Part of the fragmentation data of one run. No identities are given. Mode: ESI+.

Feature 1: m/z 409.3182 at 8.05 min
107.088 ... 55
135.122 ... 56
149.100 ... 163
151.079 ... 999
152.082 ... 91
165.094 ... 56
177.095 ... 75
191.109 ... 257
192.114 ... 87
205.124 ... 76

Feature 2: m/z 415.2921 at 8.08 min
135.121 ... 82
149.100 ... 692
150.100 ... 118
151.079 ... 951
152.085 ... 140
175.115 ... 118
189.130 ... 286
191.110 ... 224
205.125 ... 278
413.324 ... 999

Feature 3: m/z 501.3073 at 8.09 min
498.365 ... 118
499.281 ... 126
499.345 ... 999
499.373 ... 966

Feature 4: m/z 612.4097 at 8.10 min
115.079 ... 249
117.096 ... 292
175.136 ... 463
233.182 ... 254
447.264 ... 270
505.296 ... 241
563.341 ... 276
583.394 ... 999
583.902 ... 826
609.344 ... 355

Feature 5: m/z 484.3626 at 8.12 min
186.068 ... 21
321.279 ... 999
322.283 ... 223
323.286 ... 32
481.363 ... 146
482.368 ... 146

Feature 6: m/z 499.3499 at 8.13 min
321.278 ... 93
479.307 ... 80
481.332 ... 485
482.339 ... 137
483.345 ... 277
484.348 ... 130
486.329 ... 108
496.333 ... 82
497.276 ... 265
497.361 ... 999

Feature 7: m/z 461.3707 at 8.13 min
149.100 ... 130
163.116 ... 71
165.094 ... 999
166.098 ... 96
177.093 ... 132
191.109 ... 107
203.110 ... 60
205.124 ... 171
443.352 ... 60
444.361 ... 73

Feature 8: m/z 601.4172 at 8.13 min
294.114 ... 641
319.197 ... 256
322.108 ... 241
325.213 ... 386
337.207 ... 999
338.213 ... 203
389.217 ... 200
447.256 ... 282
505.302 ... 221
563.344 ... 168

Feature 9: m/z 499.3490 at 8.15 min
177.093 ... 111
321.275 ... 129
441.218 ... 183
459.285 ... 163
481.332 ... 416
482.334 ... 104
483.356 ... 150
484.349 ... 141
497.281 ... 539
497.360 ... 999

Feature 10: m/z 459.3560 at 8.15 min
95.090 ... 65
149.100 ... 86
163.117 ... 85
165.095 ... 999
166.097 ... 114
177.095 ... 84
191.113 ... 109
203.111 ... 70
205.124 ... 140
457.349 ... 212

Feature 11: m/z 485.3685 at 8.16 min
321.279 ... 120
322.285 ... 24
331.262 ... 29
399.325 ... 37
482.261 ... 47
482.370 ... 63
483.383 ... 999

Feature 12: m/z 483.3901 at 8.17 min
187.040 ... 17
321.280 ... 85
331.262 ... 18
399.323 ... 53
400.331 ... 27
451.358 ... 16
480.322 ... 31
481.257 ... 163
481.369 ... 344
483.383 ... 999

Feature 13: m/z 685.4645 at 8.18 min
87.050 ... 295
103.043 ... 356
108.091 ... 504
117.094 ... 840
137.111 ... 265
157.126 ... 337
175.135 ... 999
233.177 ... 463
656.444 ... 311
683.495 ... 255

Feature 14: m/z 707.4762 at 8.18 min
87.049 ... 390
108.090 ... 399
115.079 ... 322
117.095 ... 999
157.109 ... 311
157.124 ... 464
175.137 ... 775
184.075 ... 334
637.379 ... 336
678.453 ... 350

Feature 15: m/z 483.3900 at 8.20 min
187.038 ... 34
321.278 ... 163
322.281 ... 28
399.329 ... 9
453.373 ... 37
465.376 ... 8
480.335 ... 11
481.262 ... 31
481.364 ... 115
483.383 ... 999

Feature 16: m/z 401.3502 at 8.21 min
97.069 ... 537
109.069 ... 999
121.105 ... 99
123.085 ... 177
133.106 ... 87
135.120 ... 97
147.120 ... 111
149.136 ... 92
299.240 ... 187
383.333 ... 322

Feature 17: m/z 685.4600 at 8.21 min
99.085 ... 335
103.043 ... 467
108.092 ... 349
117.095 ... 999
175.137 ... 827
233.178 ... 345
361.186 ... 326
401.343 ... 839
651.395 ... 414
656.442 ... 373

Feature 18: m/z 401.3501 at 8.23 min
95.090 ... 94
97.069 ... 652
109.069 ... 999
121.105 ... 91
123.084 ... 158
147.121 ... 86
149.136 ... 87
177.131 ... 89
299.240 ... 153
383.333 ... 236

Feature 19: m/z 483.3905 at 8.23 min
95.087 ... 30
187.038 ... 52
191.111 ... 35
321.247 ... 27
321.278 ... 158
409.309 ... 74
453.374 ... 55
481.368 ... 999

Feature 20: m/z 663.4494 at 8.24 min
99.084 ... 244
115.079 ... 262
117.095 ... 492
157.128 ... 407
175.138 ... 563
233.180 ... 344
433.241 ... 313
634.428 ... 304
660.450 ... 350
661.463 ... 999

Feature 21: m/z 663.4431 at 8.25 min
103.043 ... 498
117.094 ... 999
175.135 ... 697
233.176 ... 392
389.254 ... 363
433.242 ... 421
634.430 ... 646
634.939 ... 405
660.456 ... 549
661.466 ... 848

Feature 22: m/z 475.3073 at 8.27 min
251.048 ... 879
252.049 ... 72
269.062 ... 38
307.113 ... 999
308.114 ... 206
363.118 ... 43
363.174 ... 965
364.178 ... 218
365.180 ... 51
419.235 ... 101

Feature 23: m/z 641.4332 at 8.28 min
115.080 ... 375
117.096 ... 999
157.129 ... 322
175.138 ... 478
233.177 ... 436
389.215 ... 350
563.337 ... 329
612.414 ... 736
612.926 ... 636
613.423 ... 336

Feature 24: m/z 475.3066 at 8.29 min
95.088 ... 53
251.049 ... 954
252.051 ... 146
269.062 ... 55
307.112 ... 999
308.115 ... 267
363.174 ... 980
364.178 ... 249
419.236 ... 100
472.333 ... 63

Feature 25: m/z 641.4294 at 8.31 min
117.095 ... 999
157.125 ... 369
175.137 ... 661
389.251 ... 328
447.263 ... 310
505.302 ... 499
612.419 ... 975
612.922 ... 832
613.419 ... 340
621.381 ... 278

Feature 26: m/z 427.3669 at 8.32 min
149.101 ... 170
163.116 ... 126
165.095 ... 999
166.097 ... 116
177.092 ... 113
191.110 ... 129
203.109 ... 84
205.124 ... 174
219.141 ... 91
231.141 ... 60

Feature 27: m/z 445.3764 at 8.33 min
149.099 ... 66
163.116 ... 82
165.094 ... 999
166.100 ... 89
177.093 ... 91
191.110 ... 167
203.110 ... 99
205.125 ... 183
231.139 ... 97
427.358 ... 76

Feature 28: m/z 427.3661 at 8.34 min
137.100 ... 66
149.099 ... 107
163.116 ... 86
165.094 ... 999
166.098 ... 140
175.114 ... 64
177.094 ... 132
191.109 ... 134
203.109 ... 94
205.125 ... 127

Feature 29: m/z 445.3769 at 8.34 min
149.099 ... 99
163.114 ... 72
165.095 ... 999
166.098 ... 100
177.094 ... 149
191.110 ... 104
203.111 ... 129
205.126 ... 193
231.140 ... 61
427.359 ... 103

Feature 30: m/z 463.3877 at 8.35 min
149.100 ... 98
165.094 ... 999
166.098 ... 95
177.094 ... 134
191.110 ... 123
203.109 ... 79
205.125 ... 170
219.141 ... 82
427.359 ... 232
428.363 ... 75

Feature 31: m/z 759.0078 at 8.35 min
87.047 ... 356
99.084 ... 418
108.090 ... 430
115.080 ... 283
117.096 ... 999
157.125 ... 470
175.135 ... 813
233.177 ... 483
389.252 ... 455
505.332 ... 303

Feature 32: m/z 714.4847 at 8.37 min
87.048 ... 341
108.090 ... 608
115.079 ... 251
117.093 ... 582
137.110 ... 261
157.126 ... 370
175.136 ... 999
306.280 ... 279
389.251 ... 291
593.349 ... 277

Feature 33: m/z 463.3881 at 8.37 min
149.098 ... 131
163.114 ... 89
165.094 ... 999
166.098 ... 137
177.094 ... 134
191.110 ... 78
203.109 ... 85
205.125 ... 195
427.359 ... 187
428.359 ... 89

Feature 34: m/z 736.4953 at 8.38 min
99.086 ... 302
108.089 ... 394
115.081 ... 379
117.094 ... 999
157.126 ... 515
175.137 ... 668
186.126 ... 340
389.251 ... 526
447.294 ... 417
505.335 ... 393

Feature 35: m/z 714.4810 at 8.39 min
87.049 ... 364
99.085 ... 353
108.089 ... 330
115.080 ... 325
117.095 ... 999
157.126 ... 468
175.136 ... 704
233.177 ... 325
306.281 ... 357
593.349 ... 345

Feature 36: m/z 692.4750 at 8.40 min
87.048 ... 663
103.043 ... 310
108.090 ... 762
115.080 ... 429
117.095 ... 999
137.110 ... 423
157.125 ... 497
175.136 ... 740
233.176 ... 411
433.243 ... 423

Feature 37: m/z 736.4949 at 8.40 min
87.051 ... 344
99.086 ... 390
117.094 ... 999
157.125 ... 338
175.137 ... 814
186.128 ... 345
233.176 ... 322
389.252 ... 489
438.288 ... 293
447.296 ... 380

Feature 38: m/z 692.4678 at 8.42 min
87.048 ... 486
99.084 ... 278
108.089 ... 363
115.080 ... 275
117.094 ... 999
157.123 ... 313
175.136 ... 586
389.254 ... 251
433.242 ... 375
663.452 ... 340

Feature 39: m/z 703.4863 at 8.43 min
108.089 ... 473
115.080 ... 443
117.095 ... 999
175.136 ... 701
419.224 ... 471
477.270 ... 530
593.351 ... 457
651.387 ... 409
699.950 ... 381
700.444 ... 453

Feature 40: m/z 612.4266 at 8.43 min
117.095 ... 999
133.091 ... 609
157.125 ... 529
331.213 ... 562
370.355 ... 607
389.253 ... 632
447.296 ... 622
505.338 ... 784
609.342 ... 714
610.341 ... 524

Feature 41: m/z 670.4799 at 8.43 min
87.048 ... 566
99.084 ... 430
103.046 ... 321
108.091 ... 714
115.079 ... 333
117.095 ... 574
157.126 ... 705
175.136 ... 999
233.179 ... 298
667.490 ... 369

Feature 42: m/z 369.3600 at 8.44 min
95.089 ... 621
109.105 ... 589
121.105 ... 486
135.120 ... 555
147.120 ... 538
149.136 ... 700
161.136 ... 641
163.153 ... 412
189.166 ... 652
369.356 ... 999

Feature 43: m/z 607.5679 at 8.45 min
135.120 ... 100
149.136 ... 120
163.152 ... 99
189.167 ... 120
203.183 ... 128
205.198 ... 106
257.229 ... 107
285.260 ... 133
369.354 ... 999
370.358 ... 322

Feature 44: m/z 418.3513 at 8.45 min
109.070 ... 78
136.056 ... 192
137.063 ... 570
138.071 ... 244
150.071 ... 103
177.094 ... 603
178.098 ... 84
235.099 ... 76
400.335 ... 999
401.339 ... 283

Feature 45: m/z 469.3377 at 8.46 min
187.003 ... 38
187.040 ... 999
188.043 ... 111
205.052 ... 80
319.267 ... 34
466.534 ... 60
467.311 ... 35
469.333 ... 338

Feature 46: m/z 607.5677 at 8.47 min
135.120 ... 118
149.136 ... 133
163.151 ... 117
189.167 ... 140
203.183 ... 123
205.198 ... 112
257.229 ... 129
285.260 ... 131
369.353 ... 999
370.357 ... 315

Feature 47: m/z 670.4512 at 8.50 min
117.058 ... 323
117.094 ... 733
157.111 ... 359
175.136 ... 569
389.216 ... 322
447.293 ... 371
505.304 ... 374
621.387 ... 530
641.436 ... 999
641.942 ... 713

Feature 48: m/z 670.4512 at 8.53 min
117.095 ... 807
175.137 ... 841
313.206 ... 497
447.255 ... 486
447.291 ... 608
563.341 ... 461
610.410 ... 710
641.437 ... 999
641.937 ... 678
667.491 ... 463

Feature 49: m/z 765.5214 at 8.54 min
87.049 ... 286
99.084 ... 477
103.043 ... 283
108.090 ... 330
117.094 ... 999
157.124 ... 499
175.137 ... 609
233.177 ... 442
389.253 ... 385
695.414 ... 250

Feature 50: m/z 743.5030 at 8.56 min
99.084 ... 476
108.090 ... 487
115.079 ... 437
117.095 ... 999
137.111 ... 452
157.124 ... 568
175.136 ... 801
233.178 ... 499
389.256 ... 419
593.349 ... 355

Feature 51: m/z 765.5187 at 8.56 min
87.050 ... 317
99.085 ... 419
117.095 ... 999
157.126 ... 310
175.136 ... 676
186.126 ... 476
233.177 ... 316
389.251 ... 324
447.293 ... 287
695.423 ... 302

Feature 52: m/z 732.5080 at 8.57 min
103.043 ... 468
117.095 ... 876
157.126 ... 464
175.136 ... 651
306.283 ... 999
477.268 ... 519
535.308 ... 501
651.392 ... 448
709.438 ... 515
729.492 ... 522

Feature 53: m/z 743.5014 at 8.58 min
87.049 ... 343
99.085 ... 374
108.091 ... 595
115.079 ... 516
117.095 ... 999
157.126 ... 376
175.136 ... 761
233.178 ... 454
389.252 ... 579
505.336 ... 364

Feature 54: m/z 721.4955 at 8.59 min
87.048 ... 365
99.085 ... 275
103.043 ... 229
108.091 ... 386
115.080 ... 291
117.094 ... 999
157.126 ... 314
175.136 ... 427
233.179 ... 213
665.406 ... 231

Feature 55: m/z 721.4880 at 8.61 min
87.049 ... 494
99.084 ... 448
108.091 ... 422
115.079 ... 374
117.095 ... 999
157.108 ... 325
157.125 ... 408
175.137 ... 698
233.176 ... 382
433.242 ... 349

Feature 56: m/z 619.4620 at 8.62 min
87.049 ... 539
99.084 ... 366
108.090 ... 357
115.079 ... 426
117.095 ... 999
175.136 ... 543
477.988 ... 336
540.009 ... 677
558.020 ... 418
617.433 ... 411

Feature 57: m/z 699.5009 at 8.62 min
87.048 ... 545
99.086 ... 642
108.091 ... 834
117.095 ... 999
157.127 ... 421
175.137 ... 694
233.178 ... 343
697.082 ... 415
697.417 ... 581
697.753 ... 503

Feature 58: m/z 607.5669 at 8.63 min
135.121 ... 208
163.151 ... 141
257.228 ... 148
367.339 ... 252
369.353 ... 999
370.358 ... 300
385.348 ... 543
386.353 ... 195
403.359 ... 293
606.063 ... 641

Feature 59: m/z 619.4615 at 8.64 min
87.049 ... 542
108.091 ... 413
115.079 ... 385
117.094 ... 817
137.111 ... 300
157.126 ... 417
175.137 ... 849
389.250 ... 325
540.007 ... 999
558.015 ... 337

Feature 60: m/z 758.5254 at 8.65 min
117.094 ... 999
131.072 ... 442
133.088 ... 349
157.127 ... 489
175.136 ... 757
233.178 ... 688
505.339 ... 355
699.128 ... 484
699.460 ... 355
756.817 ... 344

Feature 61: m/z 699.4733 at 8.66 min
117.095 ... 999
133.089 ... 577
175.136 ... 947
233.177 ... 604
389.246 ... 560
447.262 ... 535
670.460 ... 712
670.961 ... 760
697.086 ... 629
697.421 ... 878

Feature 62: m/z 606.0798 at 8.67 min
99.084 ... 842
117.095 ... 920
175.138 ... 824
313.200 ... 735
369.356 ... 805
389.253 ... 897
447.292 ... 999
597.349 ... 684
603.413 ... 899
604.398 ... 687

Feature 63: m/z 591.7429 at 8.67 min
87.049 ... 483
115.079 ... 535
117.094 ... 999
175.137 ... 638
389.253 ... 855
437.236 ... 511
447.286 ... 659
505.333 ... 520
553.327 ... 498
589.686 ... 900

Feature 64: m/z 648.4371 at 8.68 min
175.137 ... 178
612.416 ... 825
612.916 ... 421
613.418 ... 168
644.748 ... 208
645.079 ... 999
645.413 ... 808
645.470 ... 389
645.749 ... 212
646.086 ... 189

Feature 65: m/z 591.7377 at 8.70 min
117.094 ... 999
175.137 ... 505
279.236 ... 421
389.253 ... 964
437.238 ... 571
447.294 ... 567
505.340 ... 415
553.320 ... 537
589.684 ... 431
590.014 ... 537

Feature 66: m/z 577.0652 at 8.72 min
117.094 ... 999
157.125 ... 430
175.136 ... 515
313.200 ... 417
331.210 ... 578
389.252 ... 895
393.211 ... 444
447.285 ... 625
505.331 ... 478
509.299 ... 449

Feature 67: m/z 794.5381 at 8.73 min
103.042 ... 336
117.095 ... 982
157.126 ... 373
175.136 ... 999
233.176 ... 467
389.255 ... 343
447.297 ... 374
791.527 ... 308
791.847 ... 454
792.186 ... 370

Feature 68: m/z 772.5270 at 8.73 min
87.049 ... 356
108.090 ... 401
115.080 ... 278
117.095 ... 958
137.109 ... 371
157.126 ... 559
175.137 ... 999
233.177 ... 366
447.296 ... 364
505.338 ... 257

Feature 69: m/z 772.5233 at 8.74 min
87.048 ... 393
99.084 ... 455
108.091 ... 534
115.079 ... 540
117.095 ... 999
157.125 ... 465
175.138 ... 930
186.128 ... 341
233.178 ... 466
447.296 ... 347

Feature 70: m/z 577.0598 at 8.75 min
117.094 ... 948
133.090 ... 559
175.137 ... 999
255.161 ... 427
313.201 ... 505
389.251 ... 752
505.334 ... 715
563.374 ... 590
574.411 ... 484
575.381 ... 820

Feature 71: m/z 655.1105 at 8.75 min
99.084 ... 508
117.094 ... 905
175.139 ... 999
389.254 ... 697
447.297 ... 717
505.335 ... 575
595.393 ... 613
595.732 ... 817
653.067 ... 770
653.390 ... 695

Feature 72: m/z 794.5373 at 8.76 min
87.047 ... 382
99.085 ... 317
115.080 ... 394
117.095 ... 999
157.126 ... 289
175.136 ... 842
186.127 ... 284
233.178 ... 471
447.296 ... 399
791.517 ... 376

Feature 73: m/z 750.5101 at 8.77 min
87.048 ... 138
108.090 ... 109
117.095 ... 311
157.126 ... 184
175.135 ... 166
747.485 ... 732
747.820 ... 999
748.153 ... 625
748.489 ... 366
748.817 ... 165

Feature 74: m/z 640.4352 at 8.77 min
99.084 ... 387
115.079 ... 429
117.094 ... 999
133.091 ... 464
389.252 ... 376
447.293 ... 649
581.059 ... 454
637.401 ... 552
638.388 ... 669
638.725 ... 694

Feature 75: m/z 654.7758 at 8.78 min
89.064 ... 427
115.079 ... 524
117.095 ... 853
157.124 ... 418
175.136 ... 787
313.201 ... 453
389.251 ... 576
447.293 ... 999
505.338 ... 775
563.378 ... 734

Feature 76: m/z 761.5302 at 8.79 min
108.090 ... 328
117.094 ... 711
157.127 ... 343
175.137 ... 726
477.267 ... 369
757.984 ... 578
758.490 ... 999
759.005 ... 587
759.521 ... 705
759.856 ... 690

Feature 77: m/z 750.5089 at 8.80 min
108.089 ... 183
115.081 ... 169
117.095 ... 382
157.127 ... 146
175.135 ... 229
747.485 ... 999
747.817 ... 998
748.153 ... 796
748.488 ... 351
748.828 ... 196

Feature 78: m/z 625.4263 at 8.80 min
115.079 ... 43
117.095 ... 109
133.090 ... 90
175.138 ... 84
389.251 ... 45
477.988 ... 62
540.009 ... 126
558.018 ... 38
622.029 ... 999
623.029 ... 323

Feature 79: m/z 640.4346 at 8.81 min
115.081 ... 474
117.094 ... 999
133.088 ... 751
157.127 ... 487
175.136 ... 825
313.201 ... 512
331.209 ... 532
389.253 ... 512
447.294 ... 883
638.718 ... 492

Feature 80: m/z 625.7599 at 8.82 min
87.048 ... 343
115.079 ... 284
117.094 ... 509
133.089 ... 439
175.135 ... 241
233.177 ... 247
389.254 ... 291
481.264 ... 240
622.028 ... 711
623.032 ... 999

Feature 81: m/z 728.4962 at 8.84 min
99.085 ... 344
108.090 ... 407
115.079 ... 348
117.096 ... 865
157.126 ... 513
175.136 ... 999
233.177 ... 365
389.245 ... 357
447.295 ... 444
505.337 ... 349

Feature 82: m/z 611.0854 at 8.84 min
99.084 ... 411
117.095 ... 999
133.091 ... 690
175.135 ... 552
389.250 ... 519
437.237 ... 550
447.295 ... 600
553.318 ... 456
608.369 ... 474
609.351 ... 724

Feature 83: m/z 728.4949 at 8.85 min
87.048 ... 551
117.095 ... 999
137.110 ... 453
175.136 ... 912
233.177 ... 458
389.251 ... 577
447.258 ... 421
447.293 ... 363
505.336 ... 561
699.477 ... 366

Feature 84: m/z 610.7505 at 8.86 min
87.048 ... 508
117.096 ... 999
133.090 ... 499
175.136 ... 729
389.253 ... 812
437.237 ... 796
447.290 ... 665
495.283 ... 531
505.335 ... 949
553.318 ... 643

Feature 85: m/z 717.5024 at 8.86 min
117.058 ... 495
117.095 ... 999
157.124 ... 524
175.135 ... 595
389.219 ... 546
447.261 ... 545
505.295 ... 738
563.341 ... 528
621.385 ... 537
679.428 ... 624

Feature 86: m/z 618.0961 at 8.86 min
117.095 ... 328
175.135 ... 204
389.251 ... 454
433.267 ... 215
447.295 ... 392
505.337 ... 239
540.008 ... 367
615.394 ... 999
615.726 ... 538
616.060 ... 456

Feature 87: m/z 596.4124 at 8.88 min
99.086 ... 492
117.095 ... 999
133.089 ... 605
175.135 ... 551
389.253 ... 856
393.212 ... 753
447.294 ... 801
505.333 ... 498
563.375 ... 530
567.338 ... 682

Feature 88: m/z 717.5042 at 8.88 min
115.080 ... 521
117.059 ... 680
117.095 ... 999
175.137 ... 679
389.217 ... 782
447.261 ... 884
505.298 ... 847
563.343 ... 741
621.385 ... 597
679.423 ... 681

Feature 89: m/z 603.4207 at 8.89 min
117.095 ... 579
133.090 ... 245
175.135 ... 207
389.254 ... 253
447.294 ... 301
505.333 ... 231
600.722 ... 999
601.053 ... 743
601.391 ... 451
601.718 ... 197

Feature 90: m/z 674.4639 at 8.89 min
117.095 ... 189
133.089 ... 138
175.136 ... 87
177.117 ... 101
614.745 ... 84
670.958 ... 999
671.462 ... 601
671.966 ... 207
672.409 ... 151
672.735 ... 102

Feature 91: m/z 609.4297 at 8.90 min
117.096 ... 999
157.125 ... 448
175.135 ... 559
389.252 ... 894
393.213 ... 509
447.295 ... 729
505.334 ... 509
563.375 ... 454
606.062 ... 793
606.396 ... 529

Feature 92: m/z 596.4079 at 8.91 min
87.049 ... 494
99.083 ... 490
115.079 ... 578
117.095 ... 999
133.090 ... 532
175.136 ... 859
389.252 ... 854
393.212 ... 598
447.293 ... 946
505.332 ... 499

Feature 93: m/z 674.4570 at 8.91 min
117.095 ... 301
133.089 ... 165
177.115 ... 161
614.744 ... 182
615.085 ... 165
670.958 ... 999
671.462 ... 723
671.966 ... 242
672.410 ... 171
672.742 ... 247

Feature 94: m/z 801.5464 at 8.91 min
108.089 ... 525
115.080 ... 366
117.094 ... 999
157.124 ... 543
175.136 ... 767
186.127 ... 330
233.178 ... 341
389.251 ... 298
447.290 ... 314
505.331 ... 359

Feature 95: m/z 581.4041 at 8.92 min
87.049 ... 701
99.084 ... 793
117.096 ... 984
157.126 ... 542
175.138 ... 694
349.183 ... 531
389.251 ... 999
407.229 ... 573
447.294 ... 768
505.337 ... 652

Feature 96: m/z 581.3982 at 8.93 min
117.094 ... 999
157.126 ... 414
175.135 ... 507
299.139 ... 313
349.185 ... 468
389.252 ... 611
407.228 ... 323
447.295 ... 536
523.313 ... 325
563.379 ... 366

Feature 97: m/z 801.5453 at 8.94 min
99.085 ... 376
103.043 ... 326
117.094 ... 999
157.125 ... 377
175.137 ... 836
233.177 ... 508
389.254 ... 437
447.294 ... 380
593.356 ... 347
767.477 ... 318

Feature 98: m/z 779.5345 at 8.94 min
87.047 ... 372
99.085 ... 537
108.090 ... 428
115.079 ... 477
117.095 ... 999
157.108 ... 362
157.126 ... 428
175.137 ... 863
233.176 ... 600
447.298 ... 428

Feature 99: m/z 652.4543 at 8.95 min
99.085 ... 115
117.095 ... 137
133.090 ... 161
175.136 ... 105
177.116 ... 87
649.417 ... 999
649.753 ... 877
650.085 ... 693
650.419 ... 258
650.749 ... 120

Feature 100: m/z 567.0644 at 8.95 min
87.049 ... 387
117.095 ... 999
133.089 ... 387
157.125 ... 401
175.136 ... 584
305.161 ... 474
363.198 ... 554
389.252 ... 582
447.291 ... 477
505.334 ... 408

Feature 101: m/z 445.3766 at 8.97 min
149.099 ... 89
163.115 ... 64
164.086 ... 174
165.095 ... 999
191.109 ... 94
205.125 ... 123
231.138 ... 69
427.360 ... 109
428.366 ... 327
429.369 ... 103

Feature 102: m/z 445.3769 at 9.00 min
149.101 ... 135
164.085 ... 92
165.094 ... 999
166.098 ... 114
177.093 ... 188
191.108 ... 114
203.108 ... 109
205.124 ... 142
427.358 ... 130
428.368 ... 219

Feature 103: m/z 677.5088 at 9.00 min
108.090 ... 82
115.078 ... 92
117.095 ... 150
157.126 ... 100
175.137 ... 136
674.108 ... 638
674.443 ... 999
674.776 ... 618
675.111 ... 324
675.447 ... 127

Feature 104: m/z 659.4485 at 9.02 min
87.048 ... 433
99.084 ... 500
117.094 ... 781
133.089 ... 683
157.106 ... 417
389.251 ... 999
447.289 ... 869
505.336 ... 842
621.423 ... 456
657.723 ... 467

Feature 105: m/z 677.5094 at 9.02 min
87.047 ... 114
108.091 ... 158
115.079 ... 141
117.095 ... 216
175.137 ... 143
674.110 ... 524
674.441 ... 999
674.777 ... 456
675.111 ... 308
675.450 ... 128

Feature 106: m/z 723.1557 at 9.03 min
87.048 ... 150
99.084 ... 165
115.080 ... 136
117.095 ... 316
133.090 ... 125
175.136 ... 187
233.177 ... 154
720.479 ... 142
720.982 ... 120
721.493 ... 999

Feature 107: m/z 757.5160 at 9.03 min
117.095 ... 999
157.125 ... 452
175.136 ... 723
186.128 ... 551
233.179 ... 434
389.214 ... 458
389.249 ... 582
447.293 ... 700
505.334 ... 468
737.471 ... 458

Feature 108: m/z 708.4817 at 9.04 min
115.078 ... 65
117.095 ... 126
133.089 ... 145
157.125 ... 83
177.115 ... 67
233.176 ... 67
670.460 ... 175
670.962 ... 120
706.469 ... 999
706.972 ... 970

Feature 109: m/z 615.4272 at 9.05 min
99.085 ... 511
115.081 ... 458
117.095 ... 999
133.090 ... 495
175.136 ... 742
356.074 ... 585
357.073 ... 553
393.211 ... 477
447.293 ... 576
505.332 ... 593

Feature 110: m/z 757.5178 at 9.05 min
115.078 ... 511
117.095 ... 999
175.137 ... 985
389.253 ... 400
419.266 ... 388
447.292 ... 403
477.304 ... 358
505.337 ... 417
563.374 ... 408
708.471 ... 491

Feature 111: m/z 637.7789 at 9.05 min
117.095 ... 347
389.252 ... 209
447.293 ... 242
505.336 ... 212
634.155 ... 227
634.744 ... 366
635.079 ... 371
635.151 ... 999
635.409 ... 350
636.151 ... 497

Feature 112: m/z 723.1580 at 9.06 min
87.048 ... 202
99.085 ... 222
115.078 ... 248
117.095 ... 510
133.089 ... 210
157.126 ... 183
175.135 ... 448
663.782 ... 200
721.115 ... 215
721.490 ... 999

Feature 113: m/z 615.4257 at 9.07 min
87.048 ... 481
117.094 ... 590
223.067 ... 515
285.011 ... 839
355.071 ... 943
356.071 ... 999
357.069 ... 917
389.253 ... 459
393.210 ... 435
447.293 ... 421

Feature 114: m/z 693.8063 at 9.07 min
87.047 ... 423
99.084 ... 473
115.078 ... 524
117.094 ... 689
133.090 ... 999
157.127 ... 518
175.136 ... 597
177.115 ... 439
634.094 ... 442
634.427 ... 662

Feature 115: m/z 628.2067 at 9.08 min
223.067 ... 517
225.045 ... 230
285.012 ... 372
299.065 ... 533
355.071 ... 999
356.073 ... 456
371.103 ... 235
624.737 ... 205
625.072 ... 257
625.406 ... 241

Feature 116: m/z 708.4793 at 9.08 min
99.085 ... 172
115.080 ... 217
117.095 ... 179
157.125 ... 170
175.135 ... 330
177.117 ... 160
648.768 ... 307
649.099 ... 270
706.469 ... 999
706.969 ... 968

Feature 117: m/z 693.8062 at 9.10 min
99.085 ... 711
115.079 ... 373
117.095 ... 999
133.088 ... 690
157.126 ... 528
175.136 ... 648
389.251 ... 629
563.371 ... 359
639.407 ... 413
691.095 ... 383

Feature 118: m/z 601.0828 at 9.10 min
117.095 ... 500
175.136 ... 299
349.186 ... 332
447.299 ... 312
505.338 ... 371
523.311 ... 279
581.351 ... 296
598.400 ... 999
598.902 ... 664
599.403 ... 343

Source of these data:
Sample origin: Mus musculus
Instrument: impact
Preparation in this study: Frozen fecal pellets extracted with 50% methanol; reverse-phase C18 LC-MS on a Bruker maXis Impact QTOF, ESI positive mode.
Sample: time: day 49 post-infection; extract: 50% methanol; treatment: uninfected control; material: feces; health: healthy; method: LC-MS C18 positive ESI, maXis Impact; infection phase: post; latitude and longitude as deposited: 32.84 N, 117.26 W
Keywords: Chagas, fecal, Trypanosoma cruzi
